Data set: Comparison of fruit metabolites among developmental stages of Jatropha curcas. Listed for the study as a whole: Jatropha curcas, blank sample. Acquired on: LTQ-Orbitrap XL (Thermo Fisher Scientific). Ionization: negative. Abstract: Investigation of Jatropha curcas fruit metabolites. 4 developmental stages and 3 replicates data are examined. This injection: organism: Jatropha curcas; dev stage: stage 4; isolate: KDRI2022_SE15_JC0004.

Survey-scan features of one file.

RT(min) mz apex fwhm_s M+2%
23.88 279.090 4.2e5 9 -
23.88 439.066 1.1e5 9 -
23.88 391.139 9.8e4 14 -
23.88 823.301 8.4e4 7 -
23.96 451.040 2.6e5 14 -
23.96 163.040 1.9e5 11 -
23.96 531.149 1.6e5 9 -
23.96 699.217 8.4e4 65 -
23.99 453.055 2.1e5 7 -
23.99 460.045 1.5e5 14 -
23.99 907.118 1.4e5 12 -
24.02 415.102 7.0e5 9 -
24.02 631.238 7.6e4 11 -
24.05 427.160 1.8e5 9 -
24.05 447.092 1.0e5 23 -
24.08 455.212 3.4e5 11 -
24.08 929.366 2.3e5 7 -
24.08 450.993 1.5e5 11 -
24.08 747.285 1.3e5 9 -
24.14 479.191 1.1e5 9 -
24.14 565.154 7.6e4 11 -
24.17 617.113 1.0e5 9 -
24.20 183.030 2.4e5 38 -
24.23 466.027 1.4e5 12 -
24.23 904.193 1.2e5 15 -
24.23 1039.874 9.4e4 10 -
24.23 1042.063 7.6e4 12 -
24.26 1015.043 6.6e5 14 30
24.26 599.014 3.0e5 10 -
24.26 961.055 2.8e5 12 18
24.26 507.018 2.1e5 10 -
24.26 1469.105 1.8e5 7 -
24.26 467.035 1.7e5 12 -
24.26 1328.176 1.6e5 14 -
24.26 523.023 1.2e5 10 -
24.26 1199.035 8.1e4 12 68
24.26 663.584 7.6e4 17 -
24.28 761.265 1.1e5 14 -
24.28 531.011 8.5e4 8 -
24.28 1153.622 7.7e4 7 -
24.34 667.259 3.6e5 10 -
24.34 303.050 3.2e5 10 -
24.34 405.176 1.0e5 7 -
24.34 688.259 7.4e4 10 -
24.37 539.248 8.9e4 14 -
24.40 673.212 1.1e5 9 -
24.43 505.043 8.2e4 23 -
24.46 529.191 2.3e5 9 -
24.46 481.134 2.0e5 9 -
24.49 755.108 7.1e5 11 7
24.49 601.227 4.2e5 9 -
24.49 907.118 3.6e5 9 -
24.49 683.144 3.5e5 9 -
24.49 670.197 2.0e5 11 -
24.49 1012.096 1.7e5 37 -
24.49 407.024 1.4e5 12 -
24.49 377.051 1.3e5 7 -
24.52 495.222 1.7e5 7 -
24.52 476.058 1.0e5 7 -
24.55 649.212 2.6e5 9 -
24.55 633.253 7.4e4 9 -
24.58 793.291 1.0e5 7 -
24.58 417.212 1.0e5 11 -
24.58 747.285 8.1e4 9 -
24.61 437.053 2.3e5 9 -
24.61 321.024 9.5e4 11 -
24.63 1131.076 8.5e4 18 -
24.69 631.238 1.4e5 9 -
24.69 565.035 1.2e5 18 -
24.72 649.248 6.7e5 11 7
24.72 603.243 4.3e5 11 -
24.72 128.035 1.0e5 44 -
24.72 639.219 1.0e5 7 -
24.72 952.352 9.0e4 11 -
24.75 907.118 3.2e5 9 -
24.75 581.186 1.2e5 11 -
24.75 471.044 8.2e4 11 -
24.75 279.123 8.2e4 9 -
24.78 397.077 6.9e5 9 -
24.78 339.217 6.6e5 11 -
24.78 1011.092 3.6e5 42 -
24.78 713.155 1.9e5 9 -
24.78 433.053 1.6e5 7 -
24.78 493.227 1.2e5 11 -
24.81 601.227 1.3e5 9 -
24.81 745.269 9.2e4 19 -
24.84 791.275 2.4e5 9 -
24.84 199.057 7.7e4 84 -
24.93 350.109 7.6e4 108 -
24.96 845.321 7.5e4 46 -
25.05 437.053 2.2e5 9 -
25.08 180.989 4.3e5 44 -
25.08 805.290 8.6e4 7 -
25.11 633.253 1.1e5 9 -
25.11 679.258 8.8e4 12 -
25.11 851.296 7.5e4 7 -
25.13 225.057 9.2e4 14 -
25.22 244.985 7.1e5 48 -
25.22 649.212 2.0e5 9 -
25.28 509.201 4.5e5 11 -
25.28 609.217 2.4e5 9 -
25.28 791.274 1.2e5 11 -
25.31 603.242 2.4e5 11 -
25.31 952.351 9.9e4 9 -
25.31 821.285 9.2e4 7 -
25.46 535.274 3.4e5 9 -
25.46 208.054 1.4e5 49 -
25.46 327.217 7.5e4 7 -
25.49 349.098 8.7e4 16 -
25.49 475.217 8.2e4 16 -
25.52 515.248 4.2e5 7 -
25.52 174.956 7.8e4 125 -
25.52 967.380 7.5e4 12 -
25.55 913.347 1.0e5 16 -
25.61 187.097 4.0e5 11 -
25.61 977.051 2.4e5 25 -
25.63 488.022 1.8e5 23 -
25.69 667.259 8.6e4 11 -
25.69 743.254 8.1e4 7 -
25.69 697.247 7.4e4 7 -
25.72 415.102 1.1e5 7 -
25.72 496.074 1.1e5 7 -
25.75 408.165 1.4e5 11 -
25.75 694.278 1.1e5 9 -
25.75 691.346 1.1e5 7 -
25.75 1167.098 8.8e4 11 -
25.78 797.300 1.1e5 16 -
25.78 993.082 9.2e4 9 -
25.78 197.081 8.7e4 11 -
25.81 641.243 1.3e5 7 -
25.84 601.118 1.7e5 9 -
25.87 725.066 5.5e5 12 68
25.87 568.092 3.0e5 11 -
25.87 1047.178 3.0e5 9 -
25.87 493.227 1.4e5 11 -
25.87 1360.310 1.3e5 7 -
25.87 670.197 1.2e5 7 -
25.87 1231.171 1.0e5 7 -
25.87 619.090 8.5e4 7 -
25.87 239.128 8.3e4 9 -
25.90 481.068 1.8e5 7 -
25.93 963.144 1.1e5 9 -
26.02 1027.436 1.2e5 14 -
26.08 555.222 6.2e5 11 -
26.11 455.097 3.1e5 9 -
26.11 409.092 8.2e4 9 -
26.16 493.227 2.6e5 12 -
26.16 377.160 1.9e5 9 -
26.16 631.237 8.5e4 9 -
26.19 227.065 1.5e5 139 -
26.19 941.342 8.4e4 19 -
26.22 745.269 1.4e5 19 -
26.22 411.165 1.3e5 11 -
26.25 119.035 3.0e5 255 -
26.25 510.153 8.6e4 95 -
26.28 471.092 1.0e5 11 -
26.31 601.227 6.9e5 11 4
26.31 291.134 2.6e5 9 -
26.31 904.330 1.1e5 25 -
26.34 1113.416 1.4e5 18 33
26.40 715.259 1.8e5 18 -
26.40 866.299 7.8e4 25 -
26.46 439.933 1.3e5 44 -
26.46 851.333 1.3e5 11 -
26.49 660.396 2.9e5 893 -
26.49 395.110 2.2e5 468 -
26.49 393.045 8.6e4 9 -
26.52 537.290 1.4e5 9 -
26.52 257.175 8.6e4 11 -
26.55 493.228 1.5e5 14 -
26.58 1143.427 1.8e5 19 -
26.58 1041.103 9.7e4 18 -
26.58 543.279 7.4e4 9 -
26.64 805.328 3.3e5 21 -
26.66 783.496 1.5e5 9 -
26.72 223.045 1.5e5 86 -
26.72 217.029 1.2e5 26 -
26.81 495.149 1.1e5 9 -
26.87 493.227 1.5e5 12 -
26.87 495.222 9.4e4 9 -
26.96 827.311 2.4e5 16 -
27.08 266.964 4.3e5 42 24
27.08 384.078 3.4e5 124 -
27.08 571.070 2.2e5 779 -
27.08 401.021 2.0e5 603 -
27.08 112.985 1.7e5 166 -
27.08 697.248 1.6e5 9 -
27.08 1136.658 1.1e5 94 -
27.08 649.364 8.5e4 28 -
27.08 225.057 7.6e4 26 -
27.11 539.212 1.3e5 7 -
27.19 345.133 1.4e5 9 -
27.22 615.243 1.8e5 9 -
27.22 1009.076 1.6e5 19 -
27.22 1103.139 1.1e5 16 -
27.25 215.032 3.6e5 198 -
27.25 242.051 8.8e4 55 -
27.31 199.046 8.0e4 76 -
27.34 101.024 5.8e5 345 -
27.46 143.035 3.4e5 139 -
27.49 934.340 2.8e5 11 -
27.49 621.209 2.6e5 7 -
27.49 805.201 1.6e5 9 -
27.49 807.197 7.9e4 9 -
27.49 648.228 7.4e4 12 -
27.52 199.045 8.6e4 21 -
27.61 345.170 8.4e4 9 -
27.69 1450.792 1.8e5 53 -
27.72 572.064 1.7e5 273 -
27.81 615.243 1.5e5 9 -
27.87 350.109 9.2e4 35 -
27.87 301.201 8.3e4 11 -
27.90 411.097 1.2e5 330 -
27.93 563.175 1.8e5 9 -
27.93 598.278 1.5e5 9 -
27.99 712.207 9.2e4 7 -
28.02 825.295 8.3e4 16 -
28.08 531.281 9.4e4 7 -
28.11 553.206 8.3e4 7 -
28.14 631.237 6.3e5 9 -
28.14 585.232 3.1e5 9 -
28.19 376.129 1.2e5 12 -
28.19 162.049 1.0e5 217 -
28.28 857.321 1.9e5 11 -
28.31 180.059 4.0e5 749 -
28.31 599.211 1.8e5 11 -
28.34 483.243 8.5e4 7 -
28.37 225.064 1.4e5 7 -
28.40 1006.215 7.8e4 9 -
28.49 538.210 7.3e4 9 -
28.52 101.024 5.9e5 69 -
28.52 199.042 7.4e4 41 -
28.64 857.321 7.7e4 9 -
28.66 825.295 8.1e4 23 -
28.72 613.227 9.9e4 11 -
28.72 872.287 7.4e4 14 -
28.75 267.071 9.6e4 23 -
28.84 447.250 4.9e5 166 -
28.84 583.216 2.0e5 9 -
28.93 838.303 1.5e5 9 -
28.99 199.038 7.4e4 12 -
29.05 128.959 1.2e5 62 -
29.08 448.253 1.4e5 127 -
29.08 1165.484 1.1e5 9 -
29.14 583.216 2.2e5 11 -
29.19 569.073 3.4e5 872 -
29.19 443.928 8.2e4 42 -
29.19 199.039 8.1e4 37 -
29.22 865.295 1.7e5 752 -
29.25 528.164 5.1e5 810 -
29.28 1099.676 8.1e4 30 -
29.31 149.045 2.1e5 549 -
29.46 571.287 1.3e5 60 -
29.52 225.057 9.4e4 16 -
29.52 350.109 8.2e4 19 -
29.61 442.924 4.6e5 225 -
29.61 399.024 3.2e5 481 -
29.61 191.056 2.7e5 743 -
29.61 125.024 2.3e5 403 -
29.61 444.921 1.1e5 12 -
29.61 386.075 1.0e5 19 -
29.63 809.300 3.3e5 9 -
29.63 208.063 2.0e5 454 -
29.63 1135.654 1.2e5 448 -
29.75 581.200 1.1e5 9 -
29.84 583.216 1.4e5 9 -
29.84 629.222 1.4e5 9 -
29.99 547.185 5.3e5 9 60
29.99 507.279 1.9e5 12 -
29.99 211.133 9.0e4 10 -
29.99 229.144 7.3e4 9 -
30.01 363.193 6.7e5 9 25
30.01 655.440 4.4e5 9 -
30.01 390.212 2.9e5 9 -
30.01 225.065 7.4e4 30 -
30.16 476.276 1.2e5 44 -
30.25 809.300 2.3e5 11 -
30.28 529.167 1.1e5 143 -
30.28 329.029 8.7e4 11 -
30.31 143.035 4.0e5 561 -
30.31 441.931 1.7e5 48 -
30.37 535.274 1.0e5 11 -
30.40 699.216 8.8e4 21 -
30.51 643.275 1.1e5 9 -
30.60 177.040 1.8e5 449 -
30.60 147.030 9.7e4 72 -
30.69 1281.512 2.6e5 9 26
30.69 995.398 1.1e5 7 -
30.72 968.380 2.7e5 11 25
30.72 1152.373 1.6e5 11 62
30.90 423.001 1.9e5 11 -
31.01 699.217 9.0e4 26 -
31.16 113.024 5.8e5 767 -
31.16 119.035 3.8e5 300 -
31.22 181.060 8.4e4 18 -
31.25 253.056 2.6e5 28 -
31.28 365.209 1.4e5 16 -
31.28 551.198 1.4e5 11 -
31.31 678.340 2.4e5 11 -
31.31 549.201 1.6e5 11 -
31.31 509.295 1.0e5 9 -
31.31 763.474 8.7e4 11 -
31.34 199.036 7.6e4 58 -
31.37 535.274 2.0e5 9 -
31.40 169.014 2.4e5 576 -
31.40 423.250 1.3e5 102 -
31.48 193.035 2.0e5 82 -
31.48 225.057 8.2e4 37 -
31.63 199.036 7.6e4 40 -
31.69 242.175 2.5e5 11 -
31.69 363.180 1.7e5 11 -
31.72 327.217 1.9e5 14 -
31.78 654.207 7.4e4 59 -
31.84 115.004 7.9e4 155 -
31.86 783.347 1.9e5 84 -
31.98 152.996 4.5e5 89 -
32.07 867.476 1.8e5 54 -
32.07 479.240 1.6e5 47 -
32.15 613.297 1.5e5 73 -
32.18 782.343 4.7e5 86 -
32.18 1263.560 1.3e5 72 -
32.21 653.203 2.4e5 88 -
32.21 327.217 1.1e5 14 -
32.27 655.200 1.4e5 72 -
32.27 868.480 9.2e4 44 -
32.30 349.098 7.6e4 31 -
32.47 164.950 2.6e5 569 -
32.47 433.244 7.5e4 79 -
32.50 277.034 8.3e4 7 -
32.59 199.036 7.8e4 56 -
32.68 222.956 6.2e5 895 -
32.68 221.962 3.4e5 893 -
32.68 350.097 2.7e5 886 -
32.68 411.097 1.4e5 23 -
32.83 322.122 1.7e5 348 -
32.88 963.499 1.3e5 472 -
32.91 325.201 1.9e5 11 -
33.00 317.139 2.7e5 12 -
33.27 577.465 9.3e4 16 -
33.36 1051.283 1.6e5 278 -
33.36 431.219 8.2e4 42 -
33.38 329.233 7.4e4 7 -
33.41 199.035 7.7e4 25 -
33.47 499.253 1.2e5 9 -
33.50 131.035 2.2e5 766 -
33.74 508.274 1.5e5 35 -
33.86 507.271 5.9e5 30 -
33.91 1320.650 1.9e5 650 -
33.94 1178.427 7.3e5 662 -
33.94 1449.789 3.3e5 294 -
33.94 1180.433 1.7e5 271 -
33.94 877.329 1.6e5 169 -
33.94 833.356 1.4e5 161 -
33.97 341.232 3.3e5 11 -
33.97 962.496 2.5e5 662 -
34.15 119.035 3.8e5 190 -
34.21 699.217 8.9e4 113 -
34.27 199.036 7.7e4 53 -
34.47 699.205 1.2e5 138 -
34.53 328.021 9.3e4 11 -
34.56 387.285 1.3e5 12 -
34.59 327.217 1.2e5 16 -
34.59 1052.287 8.4e4 23 -
34.62 447.250 2.1e5 65 -
34.74 173.045 7.9e4 72 -
34.74 501.269 7.7e4 9 -
34.86 1147.690 2.7e5 821 -
34.97 119.035 3.8e5 146 -
34.97 208.063 2.0e5 147 -
35.00 699.216 9.6e4 42 -
35.00 350.109 7.7e4 104 -
35.12 330.979 2.9e5 16 -
35.15 394.975 2.9e5 16 -
35.27 1319.647 2.4e5 280 -
35.33 101.024 6.7e5 797 -
35.39 125.024 2.1e5 255 -
35.41 649.363 7.7e4 21 -
35.44 1050.290 1.2e5 118 -
35.44 835.352 1.0e5 199 -
35.44 343.248 8.1e4 18 -
35.53 1322.647 1.4e5 153 -
35.59 698.213 4.5e5 664 -
35.59 416.088 1.1e5 380 -
35.68 161.960 1.9e5 276 -
35.68 695.347 9.2e4 9 -
35.83 590.052 8.5e4 57 -
35.83 1099.675 7.9e4 87 -
35.95 1146.687 6.4e5 887 -
35.95 876.327 4.7e5 893 -
35.95 1179.430 4.3e5 292 -
35.95 1448.786 3.8e5 413 -
35.95 1049.287 2.5e5 295 -
35.95 719.191 1.0e5 138 -
35.97 304.112 3.5e5 524 -
36.12 199.035 7.8e4 34 -
36.15 775.547 1.4e5 82 -
36.18 331.154 7.6e4 11 -
36.24 1148.692 7.5e4 125 -
36.27 309.206 2.8e5 12 -
36.27 291.196 7.4e4 9 -
